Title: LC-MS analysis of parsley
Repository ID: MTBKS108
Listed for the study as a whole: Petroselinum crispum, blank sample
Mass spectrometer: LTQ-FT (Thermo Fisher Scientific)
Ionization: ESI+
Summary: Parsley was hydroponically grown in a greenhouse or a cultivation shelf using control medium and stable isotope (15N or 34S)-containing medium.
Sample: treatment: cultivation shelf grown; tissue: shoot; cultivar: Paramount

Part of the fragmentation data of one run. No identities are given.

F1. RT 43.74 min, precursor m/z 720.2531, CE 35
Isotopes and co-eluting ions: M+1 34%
mz:270.1416 int:100
mz:288.2560 int:25
mz:301.2139 int:19
mz:384.2739 int:18
mz:402.2473 int:19
mz:409.1867 int:8
mz:420.3083 int:67
mz:487.2740 int:6
mz:570.3594 int:37
mz:588.3314 int:43

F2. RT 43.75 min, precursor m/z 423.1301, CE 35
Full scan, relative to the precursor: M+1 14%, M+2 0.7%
mz:174.0201 int:38
mz:261.2106 int:100
mz:275.1781 int:18
mz:307.0214 int:7
mz:377.1302 int:13
mz:379.1151 int:15
mz:387.0866 int:13
mz:391.2732 int:7
mz:404.6718 int:30
mz:405.3884 int:29

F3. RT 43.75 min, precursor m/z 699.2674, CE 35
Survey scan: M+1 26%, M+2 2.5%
mz:309.2880 int:100
mz:311.3247 int:35
mz:489.2140 int:33
mz:523.2751 int:20
mz:536.4981 int:35
mz:537.2834 int:28
mz:611.3580 int:17
mz:655.4822 int:44
mz:680.4330 int:31
mz:681.3618 int:54

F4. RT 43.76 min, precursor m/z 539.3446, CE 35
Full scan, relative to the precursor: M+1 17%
mz:249.0989 int:11
mz:363.4299 int:14
mz:474.2240 int:12
mz:474.8507 int:19
mz:493.4777 int:20
mz:495.3791 int:55
mz:496.4313 int:11
mz:521.1591 int:100
mz:522.2964 int:11
mz:529.9916 int:19

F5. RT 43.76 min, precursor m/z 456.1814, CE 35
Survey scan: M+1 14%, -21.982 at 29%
mz:179.0031 int:34
mz:287.2771 int:6
mz:308.2062 int:100
mz:309.2717 int:39
mz:327.0605 int:42
mz:412.1979 int:9
mz:437.6620 int:12
mz:438.3123 int:59

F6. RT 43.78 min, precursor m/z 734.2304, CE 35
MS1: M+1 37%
mz:420.3554 int:6
mz:651.2164 int:60
mz:690.2473 int:100
mz:716.1971 int:7

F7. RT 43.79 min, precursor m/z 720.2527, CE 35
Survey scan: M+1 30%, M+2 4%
mz:252.1548 int:7
mz:270.1876 int:100
mz:288.2531 int:23
mz:301.1052 int:23
mz:384.2918 int:16
mz:402.3075 int:17
mz:409.1998 int:6
mz:420.2930 int:66
mz:570.2851 int:41
mz:588.2590 int:49

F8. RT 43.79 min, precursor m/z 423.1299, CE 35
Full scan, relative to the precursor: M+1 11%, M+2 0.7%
mz:156.1481 int:7
mz:174.0507 int:30
mz:175.1694 int:9
mz:261.1069 int:100
mz:335.3086 int:6
mz:364.2200 int:6
mz:377.3309 int:6
mz:404.3531 int:36
mz:405.2796 int:17
mz:413.4257 int:13

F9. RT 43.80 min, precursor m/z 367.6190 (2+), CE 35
mz:271.0509 int:100
mz:301.6116 int:21
mz:310.3442 int:10
mz:332.1861 int:11
mz:345.7016 int:15
mz:420.2630 int:6
mz:446.2032 int:7
mz:464.2532 int:22
mz:558.3289 int:7
mz:602.1727 int:17

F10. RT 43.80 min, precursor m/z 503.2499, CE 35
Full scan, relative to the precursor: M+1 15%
mz:294.7726 int:32
mz:341.2139 int:95
mz:351.2863 int:28
mz:366.1272 int:48
mz:371.3841 int:31
mz:400.2733 int:50
mz:457.2649 int:46
mz:459.3204 int:67
mz:471.7331 int:100
mz:485.3084 int:71

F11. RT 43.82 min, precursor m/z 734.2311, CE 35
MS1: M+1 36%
mz:420.3632 int:6
mz:651.2042 int:59
mz:690.2695 int:100
mz:716.3978 int:5

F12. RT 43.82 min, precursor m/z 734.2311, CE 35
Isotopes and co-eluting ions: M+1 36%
mz:420.3530 int:5
mz:651.1965 int:59
mz:690.2499 int:100
mz:691.2694 int:5
mz:716.2089 int:6

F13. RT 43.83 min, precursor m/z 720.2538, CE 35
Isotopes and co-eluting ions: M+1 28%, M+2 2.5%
mz:252.2255 int:7
mz:270.1427 int:100
mz:288.2272 int:26
mz:301.1786 int:23
mz:384.3129 int:14
mz:402.2420 int:15
mz:420.3531 int:59
mz:570.2811 int:35
mz:588.2785 int:48
mz:702.3226 int:7

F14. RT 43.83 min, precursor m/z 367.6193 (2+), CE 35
mz:271.0291 int:100
mz:301.7142 int:28
mz:310.2969 int:6
mz:332.2346 int:13
mz:345.7583 int:14
mz:420.3208 int:7
mz:446.2980 int:6
mz:464.2908 int:22
mz:558.3255 int:7
mz:602.1628 int:16

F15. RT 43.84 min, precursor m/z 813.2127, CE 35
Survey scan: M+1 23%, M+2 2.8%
mz:271.1748 int:76
mz:433.2739 int:9
mz:519.1873 int:100
mz:645.2764 int:31
mz:651.2021 int:89
mz:663.1997 int:84
mz:681.1582 int:50
mz:777.0424 int:14
mz:794.5201 int:24
mz:795.3082 int:88

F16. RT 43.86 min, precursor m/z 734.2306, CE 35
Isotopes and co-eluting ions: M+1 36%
mz:420.3369 int:6
mz:651.1923 int:56
mz:690.2689 int:100
mz:716.3209 int:6

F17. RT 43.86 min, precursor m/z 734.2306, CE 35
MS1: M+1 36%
mz:420.2698 int:5
mz:651.2370 int:57
mz:690.2919 int:100
mz:716.2515 int:6

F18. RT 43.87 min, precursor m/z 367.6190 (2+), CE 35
mz:270.4323 int:7
mz:271.0968 int:100
mz:301.6259 int:30
mz:332.1841 int:14
mz:345.7698 int:11
mz:420.3036 int:7
mz:446.3132 int:7
mz:464.1568 int:19
mz:558.3036 int:8
mz:602.1203 int:16

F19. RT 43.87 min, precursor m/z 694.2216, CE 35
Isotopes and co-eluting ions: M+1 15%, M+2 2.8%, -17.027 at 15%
mz:289.2545 int:15
mz:339.1799 int:18
mz:443.0974 int:42
mz:461.1699 int:75
mz:479.1725 int:35
mz:643.2689 int:19
mz:657.2987 int:18
mz:661.3713 int:15
mz:675.2803 int:100
mz:676.4265 int:28

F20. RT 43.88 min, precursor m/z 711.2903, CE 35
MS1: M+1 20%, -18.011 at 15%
mz:271.1231 int:12
mz:548.6187 int:13
mz:554.2064 int:10
mz:565.1129 int:9
mz:664.2767 int:10
mz:674.3359 int:8
mz:675.2985 int:20
mz:679.2985 int:7
mz:692.2780 int:76
mz:693.3458 int:100

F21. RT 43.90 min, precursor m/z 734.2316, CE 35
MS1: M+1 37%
mz:420.2297 int:5
mz:651.2242 int:61
mz:652.2276 int:4
mz:690.2782 int:100
mz:691.3128 int:7
mz:716.1967 int:6

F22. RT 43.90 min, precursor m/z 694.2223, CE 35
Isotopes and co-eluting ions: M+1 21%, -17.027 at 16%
mz:247.1848 int:24
mz:289.1849 int:25
mz:339.0728 int:25
mz:393.1741 int:19
mz:443.0604 int:45
mz:461.1462 int:92
mz:479.0277 int:45
mz:643.3585 int:24
mz:675.2686 int:100
mz:676.3635 int:25

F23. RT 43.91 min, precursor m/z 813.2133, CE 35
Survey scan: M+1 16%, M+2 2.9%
mz:271.0621 int:55
mz:433.2772 int:6
mz:519.2263 int:100
mz:645.2692 int:11
mz:651.2444 int:71
mz:663.2162 int:27
mz:681.2310 int:11
mz:777.3809 int:4
mz:794.5376 int:13
mz:795.2548 int:36

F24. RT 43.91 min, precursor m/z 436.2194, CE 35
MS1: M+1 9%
mz:274.1733 int:8
mz:339.8638 int:7
mz:345.7864 int:8
mz:347.1375 int:73
mz:362.9339 int:8
mz:376.2129 int:11
mz:391.2273 int:9
mz:392.6724 int:25
mz:418.4637 int:100
mz:426.6697 int:24

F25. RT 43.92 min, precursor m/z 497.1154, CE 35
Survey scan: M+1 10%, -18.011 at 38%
mz:366.3414 int:5
mz:435.1878 int:7
mz:453.3280 int:22
mz:460.2346 int:35
mz:461.2516 int:24
mz:478.2649 int:100
mz:479.3017 int:97

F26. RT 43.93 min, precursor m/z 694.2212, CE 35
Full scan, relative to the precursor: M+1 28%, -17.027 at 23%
mz:247.0842 int:30
mz:289.1759 int:28
mz:339.0438 int:26
mz:357.0522 int:21
mz:425.0094 int:21
mz:443.0513 int:50
mz:461.1268 int:100
mz:478.9716 int:65
mz:675.3054 int:73
mz:676.2324 int:26

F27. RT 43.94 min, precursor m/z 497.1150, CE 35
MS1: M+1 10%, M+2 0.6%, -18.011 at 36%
mz:451.1806 int:5
mz:453.2708 int:41
mz:460.2448 int:32
mz:461.3178 int:22
mz:478.3147 int:100
mz:479.3618 int:97

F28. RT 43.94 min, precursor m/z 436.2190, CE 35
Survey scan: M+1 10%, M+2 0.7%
mz:255.1301 int:10
mz:274.1489 int:9
mz:333.8233 int:5
mz:346.0849 int:6
mz:347.1046 int:83
mz:399.2951 int:14
mz:408.4241 int:6
mz:417.4005 int:100
mz:418.3964 int:68
mz:419.2293 int:7

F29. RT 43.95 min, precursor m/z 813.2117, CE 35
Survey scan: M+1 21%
mz:271.0493 int:41
mz:403.1796 int:5
mz:519.2037 int:100
mz:565.1516 int:4
mz:645.0971 int:5
mz:651.2128 int:75
mz:663.2352 int:17
mz:681.2818 int:8
mz:795.2625 int:22

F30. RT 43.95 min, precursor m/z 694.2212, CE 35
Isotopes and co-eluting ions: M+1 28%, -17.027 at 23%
mz:247.0358 int:28
mz:289.1774 int:26
mz:339.0907 int:23
mz:357.1078 int:19
mz:393.0331 int:25
mz:425.0041 int:18
mz:443.1335 int:50
mz:461.0275 int:100
mz:478.9811 int:68
mz:676.3088 int:18

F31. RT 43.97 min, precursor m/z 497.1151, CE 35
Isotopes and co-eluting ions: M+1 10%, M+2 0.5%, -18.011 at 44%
mz:329.3125 int:4
mz:453.2961 int:26
mz:460.3248 int:30
mz:461.3983 int:20
mz:478.2666 int:100
mz:479.2748 int:69

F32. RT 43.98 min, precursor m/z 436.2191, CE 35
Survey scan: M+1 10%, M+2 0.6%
mz:314.1985 int:5
mz:347.0933 int:65
mz:371.2949 int:6
mz:390.2219 int:22
mz:400.1843 int:9
mz:404.8580 int:6
mz:408.7997 int:12
mz:417.2635 int:91
mz:418.3204 int:100
mz:420.1490 int:6

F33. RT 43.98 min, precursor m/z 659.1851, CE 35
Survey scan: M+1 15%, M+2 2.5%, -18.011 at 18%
mz:343.2281 int:14
mz:464.9371 int:15
mz:489.3025 int:22
mz:507.2929 int:13
mz:614.9339 int:20
mz:615.6713 int:12
mz:623.3278 int:41
mz:640.4004 int:100
mz:641.3553 int:51
mz:649.8145 int:17

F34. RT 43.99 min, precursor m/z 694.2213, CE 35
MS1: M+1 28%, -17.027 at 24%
mz:231.0108 int:17
mz:247.0660 int:32
mz:273.1084 int:17
mz:289.1688 int:30
mz:339.0307 int:27
mz:357.1239 int:19
mz:393.0471 int:28
mz:443.0778 int:51
mz:461.0060 int:100
mz:478.9767 int:73

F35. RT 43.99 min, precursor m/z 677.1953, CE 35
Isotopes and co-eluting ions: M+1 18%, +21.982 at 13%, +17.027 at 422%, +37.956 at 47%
mz:514.3344 int:77
mz:522.4010 int:24
mz:527.1110 int:17
mz:627.3005 int:49
mz:643.2988 int:19
mz:645.5789 int:18
mz:656.7645 int:25
mz:658.3272 int:49
mz:659.2047 int:100
mz:660.3803 int:37

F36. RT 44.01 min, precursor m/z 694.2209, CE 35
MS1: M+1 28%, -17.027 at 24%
mz:230.9785 int:17
mz:247.1099 int:27
mz:289.1570 int:28
mz:339.1074 int:25
mz:357.0417 int:19
mz:393.0289 int:29
mz:425.0881 int:17
mz:443.0036 int:45
mz:461.0418 int:100
mz:478.9940 int:65

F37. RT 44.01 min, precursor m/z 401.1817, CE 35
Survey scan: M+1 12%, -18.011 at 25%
mz:225.1718 int:6
mz:243.0002 int:6
mz:301.1188 int:7
mz:319.0536 int:4
mz:339.2670 int:7
mz:347.2507 int:7
mz:365.2273 int:14
mz:383.1632 int:100

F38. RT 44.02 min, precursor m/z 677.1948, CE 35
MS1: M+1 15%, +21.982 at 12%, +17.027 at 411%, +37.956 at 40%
mz:398.3141 int:24
mz:501.0916 int:13
mz:546.3877 int:13
mz:626.7991 int:18
mz:627.7778 int:24
mz:641.3256 int:15
mz:653.2036 int:41
mz:653.9064 int:22
mz:658.2595 int:40
mz:659.4238 int:100

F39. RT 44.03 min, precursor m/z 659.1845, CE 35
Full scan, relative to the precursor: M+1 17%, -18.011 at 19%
mz:414.2196 int:19
mz:439.2499 int:33
mz:610.3587 int:24
mz:615.5635 int:21
mz:622.2827 int:24
mz:627.1435 int:13
mz:630.1797 int:19
mz:640.1774 int:46
mz:641.2919 int:100
mz:647.1108 int:13

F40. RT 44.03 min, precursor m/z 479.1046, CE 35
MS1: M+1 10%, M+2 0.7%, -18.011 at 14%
mz:213.0660 int:8
mz:302.2829 int:7
mz:317.0929 int:8
mz:331.2255 int:100
mz:332.2536 int:21
mz:349.1689 int:36
mz:403.2679 int:8
mz:434.2838 int:6
mz:460.4893 int:13
mz:461.2112 int:39

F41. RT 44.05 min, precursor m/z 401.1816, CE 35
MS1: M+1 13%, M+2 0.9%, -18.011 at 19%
mz:189.1167 int:5
mz:225.2014 int:6
mz:243.1115 int:6
mz:261.1187 int:7
mz:279.2719 int:4
mz:301.2601 int:4
mz:365.1941 int:12
mz:383.0974 int:100

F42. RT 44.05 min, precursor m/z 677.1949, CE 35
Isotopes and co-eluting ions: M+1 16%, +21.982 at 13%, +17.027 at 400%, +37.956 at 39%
mz:285.1898 int:19
mz:398.1229 int:27
mz:477.1401 int:16
mz:484.3295 int:17
mz:546.9118 int:13
mz:627.3390 int:28
mz:633.3807 int:30
mz:653.9885 int:44
mz:658.1534 int:71
mz:659.2353 int:100

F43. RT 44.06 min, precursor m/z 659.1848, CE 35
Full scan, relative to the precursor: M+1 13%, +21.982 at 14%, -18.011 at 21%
mz:317.1706 int:20
mz:380.3386 int:37
mz:438.9799 int:28
mz:478.9091 int:20
mz:483.2330 int:27
mz:527.2909 int:46
mz:614.6801 int:38
mz:615.4317 int:22
mz:640.3459 int:30
mz:641.2465 int:100

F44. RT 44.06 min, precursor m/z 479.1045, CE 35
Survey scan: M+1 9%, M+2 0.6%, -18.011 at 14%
mz:213.0775 int:8
mz:317.1628 int:11
mz:331.1183 int:100
mz:332.2355 int:27
mz:349.2616 int:24
mz:403.1295 int:11
mz:434.3429 int:8
mz:460.2549 int:11
mz:461.3076 int:41
mz:462.5400 int:7

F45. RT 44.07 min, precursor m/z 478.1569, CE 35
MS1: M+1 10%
mz:181.0193 int:6
mz:213.0670 int:33
mz:301.1609 int:25
mz:331.1843 int:100
mz:349.0645 int:28
mz:425.0618 int:6
mz:433.3925 int:24
mz:434.5106 int:12
mz:460.0168 int:27
mz:460.8307 int:6

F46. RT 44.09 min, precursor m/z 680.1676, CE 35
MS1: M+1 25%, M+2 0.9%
mz:212.0058 int:4
mz:231.0256 int:8
mz:316.0962 int:4
mz:395.1010 int:100
mz:498.1945 int:15
mz:516.1162 int:23
mz:661.2750 int:5

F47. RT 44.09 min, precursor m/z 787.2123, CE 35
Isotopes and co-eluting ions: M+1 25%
mz:287.1366 int:100
mz:317.1923 int:6
mz:321.1385 int:8
mz:329.1755 int:14
mz:339.0915 int:66
mz:449.1578 int:97
mz:479.1852 int:8
mz:607.1855 int:6
mz:625.1094 int:30
mz:768.5380 int:10

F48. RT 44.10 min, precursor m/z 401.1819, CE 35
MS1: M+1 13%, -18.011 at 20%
mz:225.2205 int:5
mz:261.2009 int:4
mz:301.1939 int:4
mz:347.2159 int:5
mz:365.1096 int:4
mz:383.2495 int:100

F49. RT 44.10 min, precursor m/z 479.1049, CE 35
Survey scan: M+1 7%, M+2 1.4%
mz:213.0742 int:21
mz:303.2648 int:11
mz:317.1164 int:15
mz:331.1849 int:100
mz:332.2619 int:22
mz:349.1464 int:49
mz:433.3515 int:16
mz:443.0717 int:21
mz:460.3576 int:15
mz:461.1940 int:72

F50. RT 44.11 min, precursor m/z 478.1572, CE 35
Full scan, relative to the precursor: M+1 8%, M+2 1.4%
mz:181.0196 int:12
mz:213.0677 int:45
mz:301.1907 int:16
mz:302.2811 int:12
mz:331.1587 int:100
mz:349.1338 int:26
mz:403.4089 int:7
mz:433.3803 int:30
mz:459.7842 int:9
mz:460.6710 int:10

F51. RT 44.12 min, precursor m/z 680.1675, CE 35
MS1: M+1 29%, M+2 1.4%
mz:212.1048 int:4
mz:231.1322 int:9
mz:273.1394 int:4
mz:334.1306 int:6
mz:395.1667 int:100
mz:498.1967 int:13
mz:516.1332 int:25

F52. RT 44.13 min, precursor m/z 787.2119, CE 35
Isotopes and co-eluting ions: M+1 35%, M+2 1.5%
mz:287.0639 int:100
mz:317.2468 int:9
mz:321.1109 int:10
mz:329.1998 int:17
mz:339.1077 int:62
mz:449.1420 int:83
mz:479.1895 int:7
mz:625.0587 int:28
mz:769.3004 int:9

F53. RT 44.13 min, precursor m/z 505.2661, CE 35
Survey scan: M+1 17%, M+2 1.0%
mz:210.7985 int:25
mz:257.1410 int:25
mz:263.2693 int:31
mz:335.3215 int:27
mz:373.2676 int:98
mz:390.7475 int:18
mz:439.7424 int:19
mz:445.2085 int:22
mz:487.2827 int:100
mz:488.5031 int:33

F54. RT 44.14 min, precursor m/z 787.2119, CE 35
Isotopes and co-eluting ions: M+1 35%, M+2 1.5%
mz:287.0758 int:100
mz:317.2216 int:8
mz:321.1227 int:12
mz:329.2164 int:16
mz:339.2278 int:62
mz:449.1119 int:98
mz:479.1946 int:11
mz:607.1713 int:7
mz:625.0464 int:30
mz:769.1685 int:7

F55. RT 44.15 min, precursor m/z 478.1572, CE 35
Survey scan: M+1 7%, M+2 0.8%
mz:181.0939 int:9
mz:213.0876 int:99
mz:301.2437 int:22
mz:313.3738 int:12
mz:331.2365 int:100
mz:349.1196 int:22
mz:433.1760 int:30
mz:434.3335 int:20
mz:441.2813 int:10
mz:459.7586 int:14

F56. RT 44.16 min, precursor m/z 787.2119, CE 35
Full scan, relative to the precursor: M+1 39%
mz:287.0955 int:100
mz:317.1349 int:11
mz:321.2185 int:10
mz:329.1180 int:16
mz:339.0959 int:69
mz:431.2008 int:6
mz:449.1044 int:90
mz:479.0671 int:8
mz:607.1745 int:6
mz:625.0880 int:31

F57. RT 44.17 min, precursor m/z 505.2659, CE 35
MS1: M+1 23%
mz:263.0740 int:50
mz:310.1531 int:20
mz:343.2985 int:30
mz:373.4061 int:100
mz:381.2855 int:24
mz:386.8595 int:18
mz:428.7332 int:23
mz:469.1651 int:40
mz:487.3052 int:44
mz:496.9466 int:29

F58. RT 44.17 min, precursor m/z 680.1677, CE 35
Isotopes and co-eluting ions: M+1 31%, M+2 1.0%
mz:212.1377 int:5
mz:231.1223 int:9
mz:316.2004 int:4
mz:334.1245 int:5
mz:395.1667 int:100
mz:498.1738 int:14
mz:516.0775 int:25

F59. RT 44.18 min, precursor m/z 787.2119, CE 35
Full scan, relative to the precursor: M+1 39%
mz:287.1081 int:100
mz:309.1570 int:5
mz:317.2116 int:10
mz:321.2353 int:8
mz:329.1801 int:17
mz:339.1996 int:63
mz:449.1014 int:93
mz:479.2117 int:9
mz:607.1368 int:7
mz:625.1703 int:31

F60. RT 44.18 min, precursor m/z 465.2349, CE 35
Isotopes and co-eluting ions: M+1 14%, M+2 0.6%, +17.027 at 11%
mz:170.9753 int:7
mz:249.1661 int:17
mz:285.1530 int:7
mz:295.0678 int:4
mz:303.1780 int:100
mz:333.0221 int:10
mz:404.2900 int:6
mz:447.3301 int:24
mz:456.8111 int:4

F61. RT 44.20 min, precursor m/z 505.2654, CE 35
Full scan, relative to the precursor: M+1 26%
mz:210.8834 int:22
mz:213.8810 int:20
mz:220.8799 int:28
mz:371.1418 int:39
mz:373.1772 int:78
mz:411.2623 int:20
mz:445.3263 int:48
mz:452.8114 int:42
mz:463.8953 int:20
mz:487.0280 int:100

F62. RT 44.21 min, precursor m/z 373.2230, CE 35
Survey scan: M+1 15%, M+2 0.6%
mz:119.0377 int:9
mz:135.0661 int:15
mz:175.0708 int:17
mz:193.1396 int:29
mz:211.0467 int:100

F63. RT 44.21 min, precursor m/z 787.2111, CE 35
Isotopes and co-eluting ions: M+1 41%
mz:287.0979 int:100
mz:317.1353 int:12
mz:321.1893 int:13
mz:329.2213 int:17
mz:339.0704 int:70
mz:449.0884 int:96
mz:479.1525 int:9
mz:607.1173 int:6
mz:625.0936 int:32
mz:769.2414 int:6

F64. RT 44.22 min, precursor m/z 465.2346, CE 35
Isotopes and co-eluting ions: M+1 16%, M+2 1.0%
mz:171.0600 int:5
mz:249.2028 int:12
mz:267.0607 int:13
mz:285.0570 int:7
mz:303.0739 int:100
mz:332.9676 int:11
mz:384.2848 int:6
mz:446.2922 int:5
mz:447.3207 int:19

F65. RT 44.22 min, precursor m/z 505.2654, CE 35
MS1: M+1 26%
mz:341.3338 int:6
mz:373.3276 int:4
mz:374.2247 int:12
mz:377.2104 int:100
mz:395.2558 int:6
mz:442.1280 int:5
mz:446.1000 int:4
mz:468.5163 int:4
mz:471.2560 int:12
mz:488.2970 int:12

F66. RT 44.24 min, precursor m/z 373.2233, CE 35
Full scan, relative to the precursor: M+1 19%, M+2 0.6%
mz:119.0407 int:11
mz:135.0644 int:13
mz:175.1320 int:16
mz:193.0221 int:27
mz:211.1261 int:100

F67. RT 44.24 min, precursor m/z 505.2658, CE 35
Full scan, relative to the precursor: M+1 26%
mz:320.9408 int:6
mz:358.9706 int:8
mz:374.1797 int:10
mz:377.2039 int:100
mz:462.1962 int:4
mz:471.1762 int:7
mz:488.4380 int:17

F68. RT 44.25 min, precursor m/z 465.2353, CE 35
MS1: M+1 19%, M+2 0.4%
mz:170.8737 int:4
mz:249.1464 int:6
mz:267.1869 int:9
mz:303.1714 int:100
mz:332.9600 int:10
mz:447.2962 int:17

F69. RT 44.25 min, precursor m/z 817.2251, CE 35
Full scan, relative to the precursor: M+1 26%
mz:287.0123 int:100
mz:299.2116 int:11
mz:329.1574 int:12
mz:369.0289 int:64
mz:431.1555 int:13
mz:449.1840 int:59
mz:652.5728 int:11
mz:654.3227 int:45
mz:655.3687 int:16
mz:798.3914 int:26

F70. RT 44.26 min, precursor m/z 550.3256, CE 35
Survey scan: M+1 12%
mz:211.1165 int:15
mz:373.0493 int:100
mz:503.6674 int:4
mz:504.8697 int:45
mz:532.2583 int:9

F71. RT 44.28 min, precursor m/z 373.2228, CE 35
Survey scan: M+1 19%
mz:119.0421 int:11
mz:135.0653 int:12
mz:175.0583 int:14
mz:193.1296 int:25
mz:211.0485 int:100

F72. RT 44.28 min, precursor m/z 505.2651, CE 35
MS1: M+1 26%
mz:320.9786 int:11
mz:338.9691 int:30
mz:372.8301 int:9
mz:374.0715 int:37
mz:377.1421 int:100
mz:400.3349 int:9
mz:440.4571 int:10
mz:461.3763 int:10
mz:470.4541 int:13
mz:488.3254 int:40

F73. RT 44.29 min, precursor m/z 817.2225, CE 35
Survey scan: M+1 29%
mz:287.1572 int:100
mz:369.1981 int:57
mz:373.2817 int:13
mz:449.1568 int:48
mz:522.2581 int:15
mz:652.4656 int:32
mz:653.2125 int:20
mz:654.4278 int:76
mz:798.3848 int:32
mz:799.2795 int:22

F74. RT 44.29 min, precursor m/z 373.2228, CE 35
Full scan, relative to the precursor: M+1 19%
mz:118.9163 int:4
mz:135.1154 int:8
mz:176.1837 int:14
mz:192.9929 int:14
mz:194.1216 int:31
mz:211.1174 int:58
mz:212.1847 int:100
mz:333.1094 int:7
mz:338.9062 int:7
mz:356.3445 int:20

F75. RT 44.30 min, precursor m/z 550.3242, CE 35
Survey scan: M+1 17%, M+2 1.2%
mz:211.1912 int:13
mz:373.0752 int:100
mz:504.3039 int:5
mz:504.9619 int:45
mz:531.4308 int:5
mz:532.3969 int:4

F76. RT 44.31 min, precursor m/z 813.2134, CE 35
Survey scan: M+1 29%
mz:271.1002 int:57
mz:403.2501 int:5
mz:433.1719 int:7
mz:519.1763 int:100
mz:651.1851 int:91

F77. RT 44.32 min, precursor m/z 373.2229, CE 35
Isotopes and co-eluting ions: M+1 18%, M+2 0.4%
mz:118.9825 int:8
mz:120.0231 int:5
mz:135.1145 int:10
mz:136.0606 int:15
mz:176.1031 int:12
mz:193.2343 int:15
mz:194.1496 int:29
mz:211.0928 int:52
mz:212.1410 int:100
mz:356.2605 int:14

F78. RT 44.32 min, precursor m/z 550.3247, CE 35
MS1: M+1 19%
mz:211.0644 int:17
mz:372.9637 int:100
mz:504.2979 int:5
mz:504.8994 int:40
mz:531.6860 int:5
mz:532.4548 int:5

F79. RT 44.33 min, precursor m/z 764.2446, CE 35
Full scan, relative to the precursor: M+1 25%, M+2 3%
mz:420.2722 int:5
mz:681.2049 int:53
mz:720.2565 int:100

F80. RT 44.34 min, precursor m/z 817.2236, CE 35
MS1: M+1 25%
mz:287.1768 int:88
mz:369.0633 int:65
mz:449.1206 int:100
mz:520.1569 int:66
mz:521.1208 int:79
mz:522.0880 int:61
mz:653.3243 int:60
mz:654.3009 int:94
mz:655.3230 int:53
mz:799.3884 int:51

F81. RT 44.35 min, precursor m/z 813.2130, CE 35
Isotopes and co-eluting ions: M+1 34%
mz:271.0540 int:56
mz:433.1415 int:7
mz:519.1449 int:100
mz:651.2272 int:83

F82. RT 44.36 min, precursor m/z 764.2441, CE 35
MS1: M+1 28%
mz:420.3058 int:5
mz:681.2337 int:57
mz:720.2766 int:100
mz:746.3301 int:5

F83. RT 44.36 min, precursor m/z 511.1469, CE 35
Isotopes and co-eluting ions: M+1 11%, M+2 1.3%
mz:245.0903 int:100
mz:263.1708 int:48
mz:493.1989 int:82

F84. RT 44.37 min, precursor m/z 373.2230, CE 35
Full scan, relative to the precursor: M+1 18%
mz:135.0508 int:9
mz:136.0863 int:9
mz:176.1228 int:16
mz:192.9934 int:9
mz:194.0717 int:17
mz:211.1407 int:46
mz:212.0936 int:100
mz:328.2045 int:7
mz:356.2676 int:19
mz:365.1838 int:11

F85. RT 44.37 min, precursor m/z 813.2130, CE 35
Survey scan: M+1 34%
mz:271.0722 int:43
mz:433.1342 int:6
mz:519.1855 int:100
mz:651.1611 int:85

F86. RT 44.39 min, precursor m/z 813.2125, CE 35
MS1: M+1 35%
mz:271.0935 int:53
mz:433.1643 int:6
mz:519.1653 int:100
mz:651.1597 int:86

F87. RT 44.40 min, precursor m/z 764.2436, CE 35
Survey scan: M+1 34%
mz:420.2258 int:4
mz:681.2126 int:54
mz:720.2916 int:100
mz:746.3481 int:5

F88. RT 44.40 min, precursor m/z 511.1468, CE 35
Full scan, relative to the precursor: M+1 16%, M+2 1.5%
mz:245.0797 int:100
mz:263.1279 int:40
mz:493.0975 int:83

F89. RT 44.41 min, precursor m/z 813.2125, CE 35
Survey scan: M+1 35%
mz:271.1204 int:43
mz:433.1545 int:5
mz:519.1593 int:100
mz:651.1646 int:82

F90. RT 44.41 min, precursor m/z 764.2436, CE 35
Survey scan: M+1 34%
mz:681.2206 int:60
mz:682.2364 int:4
mz:720.2550 int:100
mz:721.2602 int:8
mz:746.2530 int:5

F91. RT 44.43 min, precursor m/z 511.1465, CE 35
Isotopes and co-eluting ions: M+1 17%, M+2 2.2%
mz:245.0817 int:100
mz:263.0835 int:36
mz:335.1777 int:5
mz:493.1039 int:76

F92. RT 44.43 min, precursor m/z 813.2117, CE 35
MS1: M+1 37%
mz:271.0988 int:43
mz:433.1863 int:6
mz:519.1949 int:100
mz:520.2238 int:5
mz:651.1860 int:79
mz:652.2438 int:5

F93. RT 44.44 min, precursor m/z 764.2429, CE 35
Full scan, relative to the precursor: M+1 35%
mz:420.3301 int:4
mz:681.1953 int:60
mz:682.3297 int:5
mz:720.2756 int:100
mz:721.3496 int:9
mz:746.2463 int:5

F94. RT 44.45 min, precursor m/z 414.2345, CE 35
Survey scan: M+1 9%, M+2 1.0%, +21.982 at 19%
mz:147.0154 int:6
mz:166.0916 int:13
mz:207.1845 int:100
mz:328.0928 int:13
mz:370.4496 int:7
mz:378.1751 int:7
mz:386.3571 int:7
mz:395.4135 int:38
mz:396.2139 int:27
mz:405.2265 int:6

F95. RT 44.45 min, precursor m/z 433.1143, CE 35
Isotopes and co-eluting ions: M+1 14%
mz:271.0622 int:100
mz:397.2574 int:7
mz:414.3824 int:20
mz:415.3496 int:24

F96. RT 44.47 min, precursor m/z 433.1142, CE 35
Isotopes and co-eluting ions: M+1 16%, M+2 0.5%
mz:271.1422 int:100
mz:372.0961 int:4
mz:388.1507 int:6
mz:389.2664 int:8
mz:414.3111 int:28
mz:415.3111 int:28

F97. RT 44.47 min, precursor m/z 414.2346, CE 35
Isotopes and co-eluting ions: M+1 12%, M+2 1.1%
mz:207.1240 int:100
mz:328.2889 int:10
mz:347.9113 int:11
mz:369.1008 int:15
mz:370.3676 int:14
mz:371.2458 int:13
mz:373.1940 int:11
mz:386.0538 int:12
mz:395.3558 int:49
mz:396.3616 int:45

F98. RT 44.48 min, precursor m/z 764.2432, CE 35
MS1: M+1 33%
mz:681.1927 int:59
mz:682.2183 int:7
mz:720.2744 int:100
mz:721.3182 int:15
mz:746.2401 int:5

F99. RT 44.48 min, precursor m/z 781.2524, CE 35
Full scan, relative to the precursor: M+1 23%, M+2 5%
mz:503.1127 int:18
mz:604.2826 int:21
mz:619.5079 int:24
mz:651.2615 int:73
mz:660.3076 int:19
mz:737.2802 int:21
mz:748.3920 int:52
mz:761.5953 int:31
mz:762.4212 int:100
mz:763.4893 int:47

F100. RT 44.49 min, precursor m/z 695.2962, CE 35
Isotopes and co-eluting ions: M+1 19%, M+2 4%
mz:271.1464 int:100
mz:519.1378 int:23
mz:609.2099 int:21
mz:645.3040 int:9
mz:651.2597 int:5
mz:662.2669 int:5
mz:663.3231 int:6
mz:676.4583 int:21
mz:677.3002 int:43

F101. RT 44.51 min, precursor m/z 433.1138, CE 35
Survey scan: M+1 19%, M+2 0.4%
mz:271.1358 int:100
mz:369.2625 int:5
mz:386.7978 int:4
mz:414.3004 int:11
mz:415.1986 int:13

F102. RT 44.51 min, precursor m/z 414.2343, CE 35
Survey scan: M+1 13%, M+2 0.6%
mz:207.0768 int:100
mz:271.0303 int:31
mz:290.1115 int:43
mz:293.1475 int:38
mz:294.9916 int:28
mz:327.3468 int:47
mz:328.1349 int:44
mz:368.1410 int:64
mz:396.2500 int:56
mz:399.7315 int:30

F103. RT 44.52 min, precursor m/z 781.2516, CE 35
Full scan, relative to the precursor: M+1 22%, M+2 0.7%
mz:641.2617 int:22
mz:651.1810 int:100
mz:659.4308 int:27
mz:689.5567 int:22
mz:736.3829 int:23
mz:737.3418 int:19
mz:748.4017 int:25
mz:749.1241 int:33
mz:762.3233 int:95
mz:763.3286 int:67

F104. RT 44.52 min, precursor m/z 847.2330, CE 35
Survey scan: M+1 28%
mz:317.1999 int:100
mz:359.2614 int:16
mz:369.1967 int:63
mz:420.2799 int:12
mz:449.9850 int:20
mz:479.1408 int:78
mz:641.0395 int:10
mz:766.6556 int:11
mz:828.4944 int:12
mz:829.3575 int:17

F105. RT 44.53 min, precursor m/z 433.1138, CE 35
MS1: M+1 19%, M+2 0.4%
mz:271.0532 int:100
mz:415.2220 int:11
mz:416.2914 int:10

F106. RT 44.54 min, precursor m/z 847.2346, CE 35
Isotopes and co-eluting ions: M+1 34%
mz:317.1993 int:100
mz:359.2345 int:14
mz:369.1404 int:66
mz:449.8694 int:16
mz:479.0955 int:66
mz:582.1824 int:10
mz:684.4104 int:13
mz:685.1964 int:18
mz:802.4527 int:16
mz:828.6794 int:26

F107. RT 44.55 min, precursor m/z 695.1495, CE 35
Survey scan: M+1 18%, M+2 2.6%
mz:271.0656 int:100
mz:519.1584 int:24
mz:609.1486 int:20
mz:651.2303 int:4
mz:676.2960 int:5
mz:677.2314 int:8

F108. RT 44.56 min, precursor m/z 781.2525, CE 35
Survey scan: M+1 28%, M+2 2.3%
mz:255.1505 int:12
mz:648.0146 int:21
mz:649.2919 int:12
mz:651.2554 int:92
mz:660.2591 int:14
mz:730.5045 int:10
mz:748.4991 int:39
mz:749.4350 int:10
mz:762.1530 int:100
mz:763.4634 int:51

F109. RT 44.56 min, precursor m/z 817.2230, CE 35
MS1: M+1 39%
mz:317.0941 int:100
mz:321.1650 int:11
mz:339.1260 int:42
mz:359.1957 int:28
mz:461.3421 int:7
mz:479.1113 int:80
mz:480.1533 int:5
mz:637.1352 int:10
mz:655.0202 int:31
mz:799.2246 int:14

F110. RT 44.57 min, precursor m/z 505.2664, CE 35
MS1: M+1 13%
mz:221.1874 int:15
mz:309.9919 int:15
mz:340.1888 int:18
mz:343.3126 int:42
mz:425.7094 int:15
mz:439.0085 int:34
mz:475.5664 int:17
mz:487.1994 int:100
mz:488.5199 int:17
mz:496.2054 int:32

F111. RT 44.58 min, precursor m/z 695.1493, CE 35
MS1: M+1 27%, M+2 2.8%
mz:271.0729 int:100
mz:519.2258 int:24
mz:609.2397 int:23
mz:676.4737 int:4
mz:677.3500 int:8

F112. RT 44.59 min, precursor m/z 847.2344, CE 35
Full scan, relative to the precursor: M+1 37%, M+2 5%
mz:317.1184 int:100
mz:351.2719 int:9
mz:359.2062 int:17
mz:369.0548 int:49
mz:461.2240 int:12
mz:479.1778 int:86
mz:523.1800 int:7
mz:685.2136 int:21
mz:828.6464 int:12
mz:829.3710 int:8

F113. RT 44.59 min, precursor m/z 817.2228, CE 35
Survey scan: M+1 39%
mz:317.0815 int:100
mz:321.1770 int:9
mz:339.0546 int:54
mz:359.0662 int:25
mz:461.2214 int:8
mz:479.0750 int:95
mz:637.2036 int:5
mz:655.1988 int:28
mz:785.2661 int:4
mz:799.2820 int:14

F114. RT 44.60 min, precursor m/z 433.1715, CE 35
mz:225.1404 int:17
mz:271.1932 int:100
mz:386.2297 int:4
mz:397.1456 int:6
mz:406.2495 int:5
mz:415.4036 int:18

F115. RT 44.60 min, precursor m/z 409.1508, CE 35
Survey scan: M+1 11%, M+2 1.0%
mz:153.8194 int:13
mz:203.1084 int:13
mz:247.0747 int:24
mz:304.2802 int:14
mz:365.2025 int:23
mz:376.2411 int:33
mz:379.0689 int:13
mz:381.1751 int:45
mz:390.2123 int:46
mz:391.3877 int:100

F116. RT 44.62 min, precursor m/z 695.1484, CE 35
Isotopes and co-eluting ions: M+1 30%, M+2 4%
mz:271.0749 int:100
mz:519.1693 int:24
mz:609.2198 int:25
mz:677.2478 int:8

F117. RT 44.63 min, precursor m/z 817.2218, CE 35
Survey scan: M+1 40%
mz:317.1842 int:100
mz:321.2356 int:13
mz:339.1408 int:44
mz:359.2386 int:18
mz:461.2733 int:9
mz:479.0942 int:83
mz:637.1989 int:7
mz:655.2247 int:29
mz:799.1849 int:8
mz:800.2701 int:4

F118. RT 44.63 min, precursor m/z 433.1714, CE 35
mz:167.0346 int:4
mz:225.1974 int:20
mz:271.1250 int:100
mz:368.7273 int:6
mz:414.4718 int:13
mz:415.2507 int:22
